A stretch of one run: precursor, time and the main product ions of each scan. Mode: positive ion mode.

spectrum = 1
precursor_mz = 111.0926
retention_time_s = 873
mass,height
79.001,15
79.995,16
88.007,14
89.004,14
97.010,71
101.014,23
105.909,22
106.017,59
106.143,11
107.012,16
111.091,100

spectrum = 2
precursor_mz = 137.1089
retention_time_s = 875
mass,height
81.058,9
120.083,9
121.089,9
137.108,100

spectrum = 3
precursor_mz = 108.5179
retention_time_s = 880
mass,height
78.002,21
86.005,11
87.006,84
88.003,13
95.014,11
96.010,12
97.011,61
97.946,9
97.989,9
98.014,100
99.031,9
100.013,21
101.012,13
106.016,27

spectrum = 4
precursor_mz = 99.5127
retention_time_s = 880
mass,height
78.000,2
78.998,5
88.004,36
89.003,15
94.044,3
96.011,5
97.011,100
98.008,15

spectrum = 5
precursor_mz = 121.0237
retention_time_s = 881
mass,height
89.005,53
94.945,47
96.943,82
98.009,100
98.999,47
100.014,45
106.012,47
109.019,47
114.985,52
115.964,45
116.958,79
118.021,97
118.967,45
119.017,74

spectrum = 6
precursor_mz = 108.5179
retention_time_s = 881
mass,height
77.001,5
77.998,7
82.026,5
86.005,17
87.005,100
89.954,4
90.009,4
95.012,16
96.010,54
97.007,12
97.994,6
98.014,80
101.013,10
106.016,35

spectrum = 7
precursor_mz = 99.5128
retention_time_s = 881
mass,height
79.002,3
87.005,14
88.004,35
89.002,10
92.948,5
96.011,16
97.010,100
98.009,20

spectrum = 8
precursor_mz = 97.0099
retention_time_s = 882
mass,height
85.000,63
86.007,100
95.013,54
97.011,73

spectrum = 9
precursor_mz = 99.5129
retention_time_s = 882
mass,height
78.000,6
79.019,3
87.004,46
87.095,3
88.005,36
89.004,5
90.947,3
96.010,39
96.981,2
97.010,100
98.007,21

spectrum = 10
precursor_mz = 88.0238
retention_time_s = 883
mass,height
74.938,27
77.999,27
86.006,100

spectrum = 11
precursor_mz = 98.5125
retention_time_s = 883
mass,height
78.000,9
78.998,3
79.018,3
86.008,4
87.005,100
88.006,22
88.028,4
89.949,4
90.947,14
95.013,3
96.010,77
97.011,16

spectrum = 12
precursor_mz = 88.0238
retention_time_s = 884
mass,height
78.002,88
86.006,100
86.505,100

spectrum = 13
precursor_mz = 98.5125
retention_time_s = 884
mass,height
78.000,10
79.017,2
83.999,2
86.009,3
87.005,100
88.004,13
90.005,3
90.892,2
90.950,9
95.013,4
96.010,78
97.010,34

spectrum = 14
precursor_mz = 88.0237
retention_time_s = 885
mass,height
77.997,100
85.007,56
86.010,37

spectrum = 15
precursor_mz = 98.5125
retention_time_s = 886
mass,height
78.001,5
86.006,12
87.005,100
87.121,3
88.007,4
89.951,3
90.952,12
93.089,3
94.991,3
95.012,14
96.010,81
96.052,2
96.095,3
97.010,16

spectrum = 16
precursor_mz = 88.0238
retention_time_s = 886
mass,height
77.998,100
86.007,72

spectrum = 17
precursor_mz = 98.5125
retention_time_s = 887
mass,height
77.998,5
86.006,3
87.005,100
88.003,8
88.952,2
90.946,6
90.994,4
95.012,8
96.010,99
97.010,13

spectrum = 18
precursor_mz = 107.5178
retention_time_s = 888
mass,height
86.006,100
87.006,46
88.004,19
90.903,15
90.946,13
93.021,24
94.996,22
95.012,66
97.015,26
97.954,35
98.028,33
102.025,17
104.017,15

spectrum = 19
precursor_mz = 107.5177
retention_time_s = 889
mass,height
76.999,21
77.999,16
86.006,89
86.026,13
87.004,36
93.000,19
93.021,20
95.012,100
96.008,54
97.013,18
97.955,15
98.013,73
104.016,39
104.037,15

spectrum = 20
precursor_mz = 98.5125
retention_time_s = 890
mass,height
77.999,8
86.007,10
87.004,100
90.949,5
95.012,4
96.010,84
97.010,2

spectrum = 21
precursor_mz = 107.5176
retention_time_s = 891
mass,height
77.001,15
85.946,12
86.007,100
87.004,49
90.947,10
95.012,34
96.006,20
98.015,35
104.018,22
105.014,15

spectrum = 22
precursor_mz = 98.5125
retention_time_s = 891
mass,height
78.000,6
86.005,8
87.005,100
88.007,3
90.947,4
95.013,4
96.010,88
97.009,4

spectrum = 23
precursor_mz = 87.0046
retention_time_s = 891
mass,height
77.004,14
87.005,100

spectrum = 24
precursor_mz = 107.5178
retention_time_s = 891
mass,height
77.002,14
86.007,57
87.006,44
88.953,5
95.013,100
95.994,10
96.011,52
97.020,19
97.955,11
99.947,8
104.016,37
104.902,7

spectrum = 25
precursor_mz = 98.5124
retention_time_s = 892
mass,height
77.999,3
86.008,6
87.005,91
88.952,2
90.949,5
95.012,6
96.010,100
97.010,5

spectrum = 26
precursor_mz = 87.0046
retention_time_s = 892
mass,height
82.999,42
87.006,100

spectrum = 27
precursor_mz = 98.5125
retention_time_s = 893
mass,height
77.002,2
77.999,8
86.006,5
87.005,100
88.006,3
90.949,7
95.012,7
96.010,100
97.008,3

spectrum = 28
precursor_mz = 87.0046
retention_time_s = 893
mass,height
77.999,52
83.924,100
87.006,70

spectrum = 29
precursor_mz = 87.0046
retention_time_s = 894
mass,height
86.007,91
86.115,6
86.398,7
86.504,8
87.003,100
87.333,10
87.504,30

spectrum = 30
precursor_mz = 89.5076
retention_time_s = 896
mass,height
77.999,3
82.997,2
86.007,7
87.005,100

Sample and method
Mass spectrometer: maXis
Study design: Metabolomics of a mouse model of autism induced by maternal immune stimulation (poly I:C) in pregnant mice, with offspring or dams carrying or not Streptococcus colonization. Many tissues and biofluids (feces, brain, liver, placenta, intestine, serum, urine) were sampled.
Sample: run type: pooled QC
Project: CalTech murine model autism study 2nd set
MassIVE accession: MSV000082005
